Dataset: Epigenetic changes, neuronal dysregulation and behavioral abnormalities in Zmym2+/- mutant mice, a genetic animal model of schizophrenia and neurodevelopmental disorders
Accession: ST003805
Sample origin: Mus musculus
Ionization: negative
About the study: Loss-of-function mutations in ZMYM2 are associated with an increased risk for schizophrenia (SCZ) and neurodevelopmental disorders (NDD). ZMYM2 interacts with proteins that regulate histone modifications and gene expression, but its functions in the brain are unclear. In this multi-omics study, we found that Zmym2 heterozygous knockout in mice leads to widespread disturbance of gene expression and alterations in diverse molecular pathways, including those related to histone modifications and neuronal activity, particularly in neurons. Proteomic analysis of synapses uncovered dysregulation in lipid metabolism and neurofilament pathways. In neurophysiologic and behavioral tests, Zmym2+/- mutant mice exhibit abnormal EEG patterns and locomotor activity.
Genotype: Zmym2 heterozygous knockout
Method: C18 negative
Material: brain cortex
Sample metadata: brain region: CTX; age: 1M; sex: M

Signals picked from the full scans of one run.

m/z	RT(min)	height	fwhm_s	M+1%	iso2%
106.041	16.51	1.9e6	3	-	-
131.036	16.51	7.9e5	2	-	-
134.889	16.51	3.4e5	6	-	-
323.189	16.53	2.1e6	11	16	-
294.182	16.53	1.9e6	7	9	-
137.892	16.53	1.6e6	2	-	-
321.210	16.53	1.2e6	9	16	-
307.194	16.53	6.1e5	9	-	-
325.168	16.53	5.0e5	6	-	-
381.231	16.53	4.2e5	3	-	-
341.206	16.53	4.1e5	9	-	-
116.924	16.53	3.4e5	3	-	-
309.280	16.55	1.7e6	3	32	-
295.174	16.55	4.8e5	9	-	-
131.036	16.56	4.5e5	5	-	-
146.011	16.58	1.9e6	19	-	-
150.991	16.58	1.9e6	21	-	-
149.988	16.58	1.4e6	11	-	-
137.892	16.58	1.4e6	3	-	-
149.977	16.58	5.2e5	2	-	-
407.200	16.58	3.6e5	3	-	-
107.036	16.58	1.1e6	3	-	-
83.025	16.58	6.6e5	2	-	-
149.974	16.58	3.1e5	5	-	-
367.215	16.59	8.6e5	13	20	-
337.205	16.59	6.1e5	11	-	-
150.012	16.59	4.5e5	5	-	-
107.036	16.65	1.3e6	1	-	-
341.195	16.65	6.1e5	11	-	-
83.025	16.65	5.8e5	1	-	-
131.036	16.65	5.2e5	2	-	-
145.052	16.65	5.1e5	2	-	-
133.052	16.65	4.8e5	2	-	-
149.984	16.65	4.0e5	8	-	-
99.926	16.65	3.2e5	14	-	-
122.976	16.65	1.4e6	4	-	-
150.012	16.66	4.2e5	3	-	-
107.036	16.70	2.4e6	1	-	-
131.036	16.70	1.4e6	1	-	-
145.052	16.70	1.3e6	1	-	-
107.044	16.70	1.1e6	1	-	-
83.025	16.70	6.1e5	1	-	-
130.041	16.70	6.1e5	2	-	-
133.052	16.70	5.7e5	1	-	-
157.052	16.70	5.3e5	1	-	-
172.063	16.70	4.5e5	2	-	-
118.041	16.70	4.3e5	1	-	-
120.057	16.70	3.8e5	1	-	-
92.025	16.70	3.7e5	1	-	-
121.052	16.70	3.5e5	1	-	-
213.089	16.70	3.1e5	1	-	-
90.009	16.70	3.1e5	1	-	-
133.999	16.70	2.7e6	30	-	-
149.989	16.70	1.0e6	14	-	-
459.293	16.71	3.5e5	7	31	-
131.036	16.72	1.1e6	1	-	-
130.041	16.72	4.8e5	1	-	-
107.036	16.72	1.3e6	1	-	-
145.052	16.72	5.7e5	1	-	-
133.052	16.72	3.9e5	1	-	-
122.976	16.73	1.1e6	2	-	-
149.988	16.73	1.0e6	8	-	-
367.357	16.75	4.0e5	8	-	-
150.013	16.75	3.4e5	3	-	-
135.894	16.76	2.7e6	2	7	-
117.929	16.77	1.8e6	2	-	-
149.976	16.77	3.6e5	4	-	-
83.025	16.77	7.7e5	3	-	-
145.052	16.77	7.3e5	1	-	-
133.052	16.77	5.2e5	3	-	-
92.025	16.77	3.5e5	2	-	-
131.036	16.78	1.9e6	1	-	-
130.041	16.78	7.2e5	1	-	-
157.052	16.78	5.5e5	1	-	-
172.063	16.78	5.3e5	1	-	-
213.089	16.78	3.3e5	1	-	-
171.067	16.78	3.2e5	1	-	-
120.057	16.78	3.1e5	1	-	-
110.007	16.78	1.1e6	12	-	-
122.976	16.78	1.1e6	4	-	-
150.013	16.79	3.6e5	1	-	-
117.929	16.81	1.3e6	2	-	-
135.894	16.84	2.9e6	2	-	-
122.976	16.84	1.0e6	2	-	-
149.989	16.84	7.0e5	3	-	-
107.036	16.84	7.9e5	2	-	-
131.036	16.85	3.6e5	3	-	-
135.894	16.87	2.3e6	3	-	-
122.976	16.87	9.7e5	3	-	-
131.036	16.88	5.8e5	1	-	-
90.009	16.88	3.4e5	2	-	-
107.036	16.90	2.3e6	1	4	-
145.052	16.90	8.3e5	1	-	-
133.052	16.90	5.2e5	1	-	-
130.041	16.90	4.2e5	1	-	-
172.062	16.90	3.5e5	1	-	-
135.894	16.91	2.0e6	1	-	-
137.892	16.91	7.1e5	2	-	-
135.894	16.93	2.3e6	5	-	-
122.976	16.93	1.3e6	7	-	-
138.970	16.93	1.2e6	5	-	-
136.999	16.93	4.6e5	3	-	-
471.266	16.93	3.4e5	16	-	-
117.929	16.94	1.7e6	3	-	-
107.036	16.94	1.4e6	1	5	20
131.036	16.94	8.0e5	1	17	-
107.036	16.94	2.4e6	1	3	11
145.052	16.94	1.6e6	1	9	-
130.041	16.94	1.0e6	2	-	-
133.052	16.94	9.2e5	1	-	-
157.052	16.94	7.1e5	2	-	-
172.063	16.94	6.6e5	1	-	-
149.988	16.94	6.4e5	5	-	-
120.057	16.94	5.4e5	1	-	-
118.041	16.94	5.1e5	2	-	-
132.057	16.94	5.1e5	2	-	-
92.025	16.94	4.9e5	1	-	-
121.052	16.94	4.6e5	1	-	-
171.067	16.94	4.4e5	1	-	-
90.009	16.94	4.3e5	1	-	-
91.030	16.94	4.1e5	1	-	-
213.089	16.94	3.9e5	2	-	-
147.067	16.94	3.8e5	2	-	-
186.078	16.94	3.7e5	2	-	-
116.025	16.94	3.4e5	2	-	-
156.012	16.94	3.1e5	2	-	-
159.067	16.94	3.1e5	2	-	-
150.012	16.95	3.4e5	2	-	-
110.007	16.96	1.2e6	3	-	-
150.991	16.96	1.1e6	7	-	-
149.988	16.96	7.4e5	7	-	-
132.868	16.97	3.9e5	14	-	-
117.929	16.98	1.4e6	6	-	-
110.007	16.98	1.2e6	4	2	-
149.975	16.98	3.2e5	2	-	-
146.011	16.99	1.2e6	6	-	-
136.999	16.99	5.3e5	9	-	-
145.052	17.00	1.5e6	1	-	-
83.025	17.00	1.0e6	1	-	-
107.044	17.00	9.3e5	1	-	-
133.052	17.00	8.8e5	1	-	-
130.041	17.00	8.0e5	1	-	-
172.062	17.00	6.8e5	1	-	-
157.052	17.00	6.6e5	1	-	-
120.057	17.00	5.5e5	1	-	-
90.009	17.00	5.3e5	1	-	-
118.041	17.00	4.9e5	1	-	-
132.057	17.00	4.8e5	1	-	-
116.025	17.00	4.1e5	1	-	-
213.089	17.00	4.1e5	1	-	-
92.025	17.00	4.1e5	1	-	-
186.078	17.00	3.9e5	1	-	-
121.052	17.00	3.5e5	1	-	-
171.067	17.00	3.5e5	1	-	-
91.030	17.00	3.5e5	1	-	-
159.067	17.00	3.1e5	1	-	-
147.067	17.00	3.1e5	1	-	-
149.988	17.00	9.3e5	9	-	-
110.007	17.04	1.2e6	2	2	-
149.975	17.06	3.6e5	1	-	-
297.279	17.06	3.1e5	4	21	-
89.024	17.08	4.8e5	17	-	-
107.036	17.09	1.5e6	1	-	-
131.036	17.09	1.0e6	1	-	-
145.052	17.09	7.9e5	1	-	-
117.929	17.10	1.0e6	3	-	-
409.310	17.10	6.1e5	4	27	-
150.991	17.11	1.3e6	16	-	-
133.999	17.11	2.4e6	6	-	-
146.011	17.11	1.4e6	13	-	-
83.025	17.11	9.7e5	2	-	-
145.052	17.11	7.2e5	1	-	-
133.052	17.11	6.0e5	1	-	-
107.044	17.11	5.6e5	1	-	-
130.041	17.11	3.8e5	1	-	-
157.052	17.11	3.4e5	1	-	-
132.057	17.11	3.1e5	1	-	-
123.003	17.13	4.3e5	44	-	-
107.036	17.14	2.3e6	1	-	-
131.036	17.14	1.5e6	1	-	-
145.052	17.14	8.5e5	1	-	-
90.010	17.14	5.2e5	1	-	-
473.282	17.14	5.2e5	9	-	-
172.063	17.14	3.6e5	2	-	-
131.036	17.17	6.8e5	1	-	-
107.036	17.21	6.7e5	1	-	-
117.929	17.22	8.3e5	3	-	-
83.025	17.22	4.7e5	1	-	-
131.036	17.23	7.6e5	1	-	-
130.041	17.23	3.9e5	1	-	-
89.024	17.24	4.3e5	7	-	-
145.052	17.24	4.1e5	2	-	-
145.052	17.27	7.2e5	1	-	-
131.036	17.27	6.9e5	2	-	-
133.052	17.27	4.9e5	1	-	-
149.988	17.27	7.6e5	5	-	-
149.976	17.30	3.4e5	3	-	-
150.991	17.31	1.2e6	5	-	-
135.895	17.31	1.5e6	21	5	30
131.036	17.31	1.4e6	2	6	3
